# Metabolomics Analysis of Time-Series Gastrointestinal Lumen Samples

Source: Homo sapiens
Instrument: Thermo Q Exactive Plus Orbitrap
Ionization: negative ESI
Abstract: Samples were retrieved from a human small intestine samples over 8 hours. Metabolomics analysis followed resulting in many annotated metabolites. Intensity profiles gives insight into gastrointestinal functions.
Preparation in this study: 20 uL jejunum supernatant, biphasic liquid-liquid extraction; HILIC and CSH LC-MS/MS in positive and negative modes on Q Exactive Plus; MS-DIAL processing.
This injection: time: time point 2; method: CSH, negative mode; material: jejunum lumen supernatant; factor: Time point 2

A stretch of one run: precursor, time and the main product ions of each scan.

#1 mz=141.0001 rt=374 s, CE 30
peaks:
- [126.8288, 999]

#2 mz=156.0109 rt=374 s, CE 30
peaks:
- [78.9719, 32]
- [79.9795, 31]
- [92.0490, 463]
- [156.0109, 999]

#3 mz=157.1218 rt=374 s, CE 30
peaks:
- [75.0072, 137]
- [92.0492, 39]
- [93.0525, 54]
- [98.9377, 213]
- [113.9246, 749]
- [157.1219, 999]

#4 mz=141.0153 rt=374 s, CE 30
peaks:
- [74.6563, 999]
- [114.9783, 957]

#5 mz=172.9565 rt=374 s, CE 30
peaks:
- [76.9682, 21]
- [154.9458, 999]
- [172.9564, 193]

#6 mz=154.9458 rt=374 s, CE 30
peaks:
- [72.9912, 29]
- [80.3323, 16]
- [83.1759, 13]
- [149.9095, 14]
- [154.9458, 999]

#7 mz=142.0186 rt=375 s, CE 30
peaks:
- [92.5039, 945]
- [139.6666, 999]

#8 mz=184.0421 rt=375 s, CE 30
peaks:
- [76.9684, 35]
- [94.9788, 21]
- [166.0317, 45]
- [180.9588, 22]
- [184.0421, 999]

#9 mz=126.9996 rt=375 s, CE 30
peaks:
- [77.4551, 871]
- [94.4897, 988]
- [100.9666, 874]
- [122.9947, 999]

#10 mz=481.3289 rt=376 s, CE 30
peaks:
- [79.8484, 535]
- [103.2505, 644]
- [103.3560, 570]
- [120.7339, 627]
- [151.6858, 620]
- [154.4798, 600]
- [155.0694, 575]
- [201.5874, 999]
- [207.1525, 584]
- [207.1923, 644]

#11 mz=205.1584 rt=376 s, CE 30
peaks:
- [104.8584, 16]
- [182.8579, 14]
- [205.1585, 999]

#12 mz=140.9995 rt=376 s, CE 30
peaks:
- [123.6640, 999]
- [127.9414, 743]

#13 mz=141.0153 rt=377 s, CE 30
peaks:
- [72.4024, 999]
- [80.1036, 739]
- [88.0829, 835]
- [94.9957, 728]

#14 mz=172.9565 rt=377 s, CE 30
peaks:
- [76.9684, 22]
- [154.9458, 999]
- [172.9565, 202]

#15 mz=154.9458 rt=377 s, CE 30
peaks:
- [72.9914, 26]
- [154.9458, 999]

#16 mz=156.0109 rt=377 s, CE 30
peaks:
- [78.9715, 16]
- [79.9795, 34]
- [92.0490, 492]
- [156.0109, 999]

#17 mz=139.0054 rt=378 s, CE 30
peaks:
- [96.9585, 999]
- [120.2104, 23]
- [139.0052, 333]

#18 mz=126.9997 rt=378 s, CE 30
peaks:
- [77.9914, 999]
- [97.8928, 914]
- [112.9306, 812]

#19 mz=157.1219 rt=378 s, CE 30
peaks:
- [75.0072, 44]
- [93.0525, 61]
- [96.9745, 40]
- [98.9379, 157]
- [113.9246, 857]
- [114.9323, 27]
- [157.1220, 999]

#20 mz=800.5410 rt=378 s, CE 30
peaks:
- [197.2510, 61]
- [269.2477, 999]
- [718.5379, 227]

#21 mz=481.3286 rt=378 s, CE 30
peaks:
- [145.1879, 820]
- [189.9260, 999]
- [193.9982, 870]
- [259.1616, 835]
- [307.1342, 859]
- [352.2925, 970]
- [354.4374, 855]
- [374.3220, 869]
- [380.4151, 875]
- [470.4499, 959]

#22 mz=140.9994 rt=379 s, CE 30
peaks:
- [95.5289, 999]
- [105.6744, 951]
- [109.4674, 955]

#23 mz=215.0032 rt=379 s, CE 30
peaks:
- [92.0497, 22]
- [93.0521, 73]
- [138.0371, 36]
- [142.9953, 25]
- [147.0991, 141]
- [149.1150, 386]
- [154.9458, 999]
- [172.9561, 154]
- [176.9483, 29]
- [196.9924, 128]

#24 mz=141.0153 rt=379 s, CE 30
peaks:
- [71.4544, 845]
- [83.5657, 833]
- [98.0167, 716]
- [110.1742, 999]
- [113.7288, 759]
- [122.8482, 741]

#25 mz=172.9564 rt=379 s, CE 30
peaks:
- [154.9458, 999]
- [172.9564, 204]

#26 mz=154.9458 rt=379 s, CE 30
peaks:
- [72.9915, 19]
- [103.0610, 10]
- [110.9567, 11]
- [154.9458, 999]

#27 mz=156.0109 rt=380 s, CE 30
peaks:
- [78.9718, 16]
- [79.9794, 16]
- [92.0490, 482]
- [156.0110, 999]

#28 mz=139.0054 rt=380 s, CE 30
peaks:
- [96.9585, 999]
- [139.0056, 435]

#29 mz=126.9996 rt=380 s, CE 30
peaks:
- [72.3072, 904]
- [83.6463, 999]
- [119.3840, 991]

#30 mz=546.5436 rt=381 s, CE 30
peaks:
- [264.2885, 999]
- [281.2468, 99]
- [299.2586, 49]

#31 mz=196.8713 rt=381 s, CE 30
peaks:
- [95.4909, 214]
- [154.9457, 999]
- [176.9287, 386]

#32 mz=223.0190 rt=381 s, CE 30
peaks:
- [84.4139, 56]
- [141.0153, 999]
- [141.8886, 62]
- [175.5751, 58]
- [198.3536, 55]
- [201.5983, 77]

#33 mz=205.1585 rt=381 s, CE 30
peaks:
- [73.9023, 15]
- [122.0943, 16]
- [146.1325, 15]
- [157.8557, 15]
- [203.1806, 18]
- [205.1584, 999]

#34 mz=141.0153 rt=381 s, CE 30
peaks:
- [77.8535, 999]

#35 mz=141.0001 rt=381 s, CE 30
peaks:
- [86.7332, 999]
- [119.0990, 833]

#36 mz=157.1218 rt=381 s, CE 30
peaks:
- [75.0072, 53]
- [89.0227, 26]
- [93.0104, 24]
- [93.0524, 102]
- [98.9373, 196]
- [113.9247, 719]
- [114.8780, 25]
- [152.9819, 30]
- [157.1219, 999]

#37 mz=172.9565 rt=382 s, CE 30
peaks:
- [154.9458, 999]
- [172.9564, 215]

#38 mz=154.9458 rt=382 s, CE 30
peaks:
- [72.9914, 32]
- [75.3135, 12]
- [131.9003, 15]
- [154.9458, 999]

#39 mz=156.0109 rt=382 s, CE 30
peaks:
- [78.9716, 36]
- [79.9794, 14]
- [92.0490, 453]
- [156.0109, 999]

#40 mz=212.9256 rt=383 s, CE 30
peaks:
- [92.0489, 178]
- [93.0523, 205]
- [136.0422, 144]
- [137.0453, 86]
- [140.9999, 135]
- [142.0032, 223]
- [147.0994, 444]
- [149.1151, 999]
- [156.0110, 83]
- [157.0141, 139]

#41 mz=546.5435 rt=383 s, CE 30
peaks:
- [263.2825, 29]
- [264.2884, 999]
- [281.2476, 109]

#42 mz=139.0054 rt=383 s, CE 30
peaks:
- [72.0193, 47]
- [77.8981, 52]
- [96.9584, 999]
- [139.0052, 280]

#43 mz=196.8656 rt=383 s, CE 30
peaks:
- [121.8958, 718]
- [126.1158, 721]
- [136.1137, 604]
- [139.0064, 600]
- [154.9456, 999]
- [176.9282, 784]

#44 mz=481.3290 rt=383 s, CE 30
peaks:
- [106.9816, 689]
- [203.1994, 919]
- [289.9908, 762]
- [339.9091, 728]
- [391.2294, 999]

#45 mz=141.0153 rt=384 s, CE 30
peaks:
- [72.9629, 846]
- [81.1434, 779]
- [83.1402, 999]
- [87.8365, 814]
- [98.4107, 781]
- [122.3890, 908]

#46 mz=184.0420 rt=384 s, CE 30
peaks:
- [76.9682, 44]
- [104.4855, 20]
- [166.0314, 88]
- [184.0420, 999]

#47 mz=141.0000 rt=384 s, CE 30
peaks:
- [78.1907, 755]
- [90.4007, 653]
- [90.4070, 590]
- [113.3933, 999]
- [127.0583, 745]

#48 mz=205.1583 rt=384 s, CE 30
peaks:
- [98.4314, 17]
- [98.8132, 13]
- [134.3077, 20]
- [134.7665, 18]
- [140.3397, 16]
- [155.4616, 17]
- [205.1586, 999]

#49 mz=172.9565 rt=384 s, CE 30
peaks:
- [154.9458, 999]
- [172.9565, 196]

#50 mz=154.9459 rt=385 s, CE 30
peaks:
- [72.9914, 64]
- [93.0712, 13]
- [121.1368, 13]
- [137.8596, 12]
- [154.9458, 999]

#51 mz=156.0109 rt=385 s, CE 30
peaks:
- [78.9718, 30]
- [79.9796, 32]
- [92.0489, 470]
- [156.0109, 999]

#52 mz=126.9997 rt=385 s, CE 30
peaks:
- [105.8894, 999]

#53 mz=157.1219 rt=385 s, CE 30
peaks:
- [75.0070, 114]
- [88.0958, 27]
- [89.0231, 34]
- [93.0524, 112]
- [94.0358, 23]
- [98.9375, 122]
- [105.0678, 25]
- [113.9247, 648]
- [157.1218, 999]

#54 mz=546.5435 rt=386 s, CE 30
peaks:
- [81.2035, 52]
- [89.2788, 46]
- [89.5331, 50]
- [115.4510, 50]
- [144.5592, 54]
- [176.3876, 53]
- [264.2882, 999]
- [281.2489, 72]

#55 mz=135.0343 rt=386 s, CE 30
peaks:
- [74.8389, 928]
- [78.8497, 999]

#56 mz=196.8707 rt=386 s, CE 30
peaks:
- [76.0544, 514]
- [140.8224, 573]
- [154.9452, 999]
- [163.1332, 515]
- [166.8637, 701]
- [169.1407, 618]
- [188.2120, 567]

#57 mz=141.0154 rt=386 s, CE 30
peaks:
- [71.9355, 999]
- [109.7434, 796]
- [131.1113, 866]
- [138.9482, 919]

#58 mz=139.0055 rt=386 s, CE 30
peaks:
- [74.0044, 66]
- [96.9585, 999]
- [105.1303, 71]
- [135.0522, 70]
- [139.0058, 322]

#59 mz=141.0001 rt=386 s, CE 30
peaks:
- [77.7621, 920]
- [95.0236, 999]
- [105.6603, 988]

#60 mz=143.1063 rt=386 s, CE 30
peaks:
- [71.5895, 454]
- [87.7765, 476]
- [143.1063, 999]

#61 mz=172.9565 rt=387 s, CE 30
peaks:
- [154.9458, 999]
- [172.9564, 229]

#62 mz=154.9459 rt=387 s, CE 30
peaks:
- [72.9913, 59]
- [73.3355, 13]
- [74.8281, 12]
- [77.8409, 11]
- [83.3059, 12]
- [90.7057, 13]
- [95.5842, 11]
- [137.2877, 13]
- [154.9459, 999]

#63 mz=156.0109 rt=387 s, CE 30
peaks:
- [78.9719, 31]
- [79.9796, 36]
- [92.0490, 465]
- [156.0110, 999]

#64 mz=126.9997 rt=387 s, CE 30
peaks:
- [73.3664, 970]
- [83.6768, 919]
- [83.7567, 999]

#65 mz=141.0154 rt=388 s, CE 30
peaks:
- [83.3450, 898]
- [120.7247, 999]
- [125.2422, 885]

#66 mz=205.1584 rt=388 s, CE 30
peaks:
- [84.8987, 16]
- [93.0681, 17]
- [111.8558, 16]
- [205.1585, 999]

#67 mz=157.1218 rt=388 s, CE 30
peaks:
- [75.0073, 117]
- [93.0524, 111]
- [96.9751, 29]
- [98.9377, 187]
- [100.0161, 27]
- [113.9247, 658]
- [113.9750, 26]
- [129.9759, 25]
- [155.0655, 26]
- [157.1219, 999]

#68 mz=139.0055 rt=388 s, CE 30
peaks:
- [87.8504, 52]
- [96.9585, 999]
- [108.2433, 47]
- [110.3130, 63]
- [127.8885, 57]
- [139.0052, 299]

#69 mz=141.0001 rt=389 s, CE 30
peaks:
- [84.4177, 823]
- [95.4717, 999]
- [116.3529, 747]

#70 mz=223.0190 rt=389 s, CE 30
peaks:
- [82.9461, 47]
- [116.9706, 55]
- [141.0152, 999]
- [189.9876, 50]

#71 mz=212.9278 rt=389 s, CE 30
peaks:
- [92.0489, 174]
- [93.0522, 152]
- [136.0422, 131]
- [137.0453, 75]
- [141.0000, 151]
- [142.0035, 233]
- [147.0994, 519]
- [149.1152, 999]
- [156.0110, 75]
- [157.0150, 153]

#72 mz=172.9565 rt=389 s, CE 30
peaks:
- [154.9458, 999]
- [172.9565, 203]

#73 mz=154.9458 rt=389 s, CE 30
peaks:
- [72.9596, 13]
- [72.9914, 60]
- [87.3314, 13]
- [154.9459, 999]

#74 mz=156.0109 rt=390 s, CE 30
peaks:
- [78.9717, 32]
- [79.9794, 31]
- [92.0490, 458]
- [156.0110, 999]

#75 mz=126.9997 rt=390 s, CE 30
peaks:
- [76.6002, 894]
- [87.9116, 992]
- [89.6934, 930]
- [103.4510, 949]
- [119.3804, 999]

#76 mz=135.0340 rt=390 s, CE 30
peaks:
- [72.0266, 927]
- [80.2685, 905]
- [88.7395, 999]
- [129.2391, 999]
- [130.9250, 983]

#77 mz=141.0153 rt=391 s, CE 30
peaks:
- [77.0797, 838]
- [82.0379, 888]
- [83.0680, 978]
- [93.9534, 971]
- [97.1129, 868]
- [100.0505, 860]
- [102.9141, 782]
- [103.9504, 999]
- [110.0117, 893]
- [118.0277, 918]

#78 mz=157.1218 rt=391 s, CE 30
peaks:
- [75.0073, 93]
- [89.0227, 22]
- [93.0524, 56]
- [98.9377, 148]
- [113.0967, 25]
- [113.9246, 664]
- [157.1218, 999]

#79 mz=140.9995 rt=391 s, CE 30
peaks:
- [141.0186, 999]

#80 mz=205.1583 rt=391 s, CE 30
peaks:
- [74.9932, 18]
- [86.2735, 15]
- [108.6433, 18]
- [167.5476, 15]
- [201.3196, 28]
- [203.5752, 18]
- [205.1585, 999]

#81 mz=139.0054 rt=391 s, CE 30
peaks:
- [73.3702, 58]
- [84.7627, 59]
- [96.9585, 999]
- [139.0052, 353]

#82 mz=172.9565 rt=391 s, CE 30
peaks:
- [76.9685, 21]
- [154.9458, 999]
- [172.9565, 216]

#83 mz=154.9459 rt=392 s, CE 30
peaks:
- [72.9913, 56]
- [104.5429, 11]
- [111.2800, 13]
- [113.7871, 12]
- [152.8710, 13]
- [154.9458, 999]

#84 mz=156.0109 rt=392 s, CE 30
peaks:
- [78.9716, 10]
- [79.9795, 34]
- [92.0490, 430]
- [156.0109, 999]

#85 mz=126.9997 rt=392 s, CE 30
peaks:
- [125.9591, 175]
- [126.9034, 999]

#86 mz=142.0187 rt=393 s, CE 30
peaks:
- [134.4810, 999]

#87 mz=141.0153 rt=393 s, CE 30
peaks:
- [85.5554, 999]
- [95.0114, 981]

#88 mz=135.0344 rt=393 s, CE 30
peaks:
- [105.2558, 999]
- [115.5408, 981]

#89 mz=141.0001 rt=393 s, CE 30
peaks:
- [73.0979, 928]
- [79.9191, 804]
- [129.1203, 999]

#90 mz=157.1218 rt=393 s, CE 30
peaks:
- [75.0074, 59]
- [93.0526, 117]
- [96.9748, 23]
- [98.9378, 150]
- [113.9246, 645]
- [114.9335, 25]
- [121.1224, 22]
- [157.1218, 999]

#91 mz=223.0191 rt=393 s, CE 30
peaks:
- [99.0048, 51]
- [141.0153, 999]
- [203.1861, 77]

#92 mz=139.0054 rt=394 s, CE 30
peaks:
- [96.9585, 999]
- [96.9993, 45]
- [117.8687, 44]
- [139.0053, 206]

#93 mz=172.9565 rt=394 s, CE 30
peaks:
- [76.9685, 20]
- [154.9458, 999]
- [172.9564, 198]

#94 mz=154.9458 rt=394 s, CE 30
peaks:
- [72.9914, 60]
- [134.9751, 13]
- [154.9458, 999]

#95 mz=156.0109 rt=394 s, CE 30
peaks:
- [78.9718, 33]
- [79.9794, 40]
- [92.0490, 514]
- [156.0109, 999]

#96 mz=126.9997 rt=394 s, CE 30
peaks:
- [79.2482, 911]
- [91.6040, 999]
- [99.0626, 922]
- [108.0720, 942]

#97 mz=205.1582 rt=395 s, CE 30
peaks:
- [73.7912, 17]
- [81.4979, 16]
- [82.8172, 14]
- [113.7105, 14]
- [140.4933, 16]
- [205.1585, 999]

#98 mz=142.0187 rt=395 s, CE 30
peaks:
- [86.0341, 999]
- [102.0946, 955]
- [110.3921, 918]

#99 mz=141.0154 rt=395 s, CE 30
peaks:
- [89.7449, 950]
- [96.3582, 954]
- [97.4925, 999]

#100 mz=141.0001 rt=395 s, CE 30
peaks:
- [75.4881, 946]
- [102.9597, 927]
- [110.3394, 999]
- [127.8997, 913]

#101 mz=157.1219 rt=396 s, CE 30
peaks:
- [75.0072, 92]
- [89.0225, 31]
- [93.0521, 101]
- [98.9377, 190]
- [113.0951, 47]
- [113.9247, 761]
- [128.0779, 28]
- [157.1219, 999]

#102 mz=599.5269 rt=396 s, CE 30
peaks:
- [77.3056, 945]
- [79.1492, 823]
- [83.0800, 833]
- [113.1515, 868]
- [125.8102, 867]
- [135.2512, 995]
- [242.4097, 999]

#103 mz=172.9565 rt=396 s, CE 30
peaks:
- [76.9683, 22]
- [154.9458, 999]
- [172.9564, 207]

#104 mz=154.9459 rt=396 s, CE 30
peaks:
- [72.9914, 87]
- [89.8911, 14]
- [154.9458, 999]

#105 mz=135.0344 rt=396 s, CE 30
peaks:
- [121.6540, 999]

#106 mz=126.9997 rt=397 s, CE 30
peaks:
- [86.9843, 999]
- [90.7113, 987]
- [91.3484, 954]

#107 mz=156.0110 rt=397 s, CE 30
peaks:
- [78.9719, 28]
- [79.9795, 27]
- [92.0490, 433]
- [156.0110, 999]

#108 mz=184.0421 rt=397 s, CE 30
peaks:
- [76.9688, 23]
- [78.9844, 21]
- [94.9796, 28]
- [141.9213, 21]
- [166.0319, 85]
- [184.0422, 999]

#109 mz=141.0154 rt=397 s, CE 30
peaks:
- [78.7304, 647]
- [124.0705, 999]

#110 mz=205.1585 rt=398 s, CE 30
peaks:
- [76.0050, 16]
- [203.1851, 15]
- [205.1586, 999]

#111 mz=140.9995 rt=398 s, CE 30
peaks:
- [72.2983, 871]
- [88.6742, 999]

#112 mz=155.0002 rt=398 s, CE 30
peaks:
- [72.9914, 999]
- [111.9308, 213]
- [154.9993, 256]

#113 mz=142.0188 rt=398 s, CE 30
peaks:
- [70.0078, 999]
- [116.9045, 924]

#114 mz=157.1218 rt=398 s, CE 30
peaks:
- [75.0071, 109]
- [93.0524, 61]
- [96.9748, 34]
- [98.9376, 240]
- [113.0959, 39]
- [113.9247, 803]
- [140.9263, 25]
- [157.1219, 999]

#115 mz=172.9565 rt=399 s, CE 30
peaks:
- [154.9458, 999]
- [172.9565, 226]

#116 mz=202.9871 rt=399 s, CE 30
peaks:
- [126.3781, 104]
- [160.9756, 491]
- [174.9908, 999]
- [202.9862, 219]

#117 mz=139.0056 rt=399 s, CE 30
peaks:
- [96.9585, 999]
- [102.3000, 60]
- [139.0052, 463]

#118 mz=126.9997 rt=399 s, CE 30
peaks:
- [70.0702, 938]
- [82.7079, 900]
- [83.5127, 983]
- [89.3891, 879]
- [98.5042, 999]
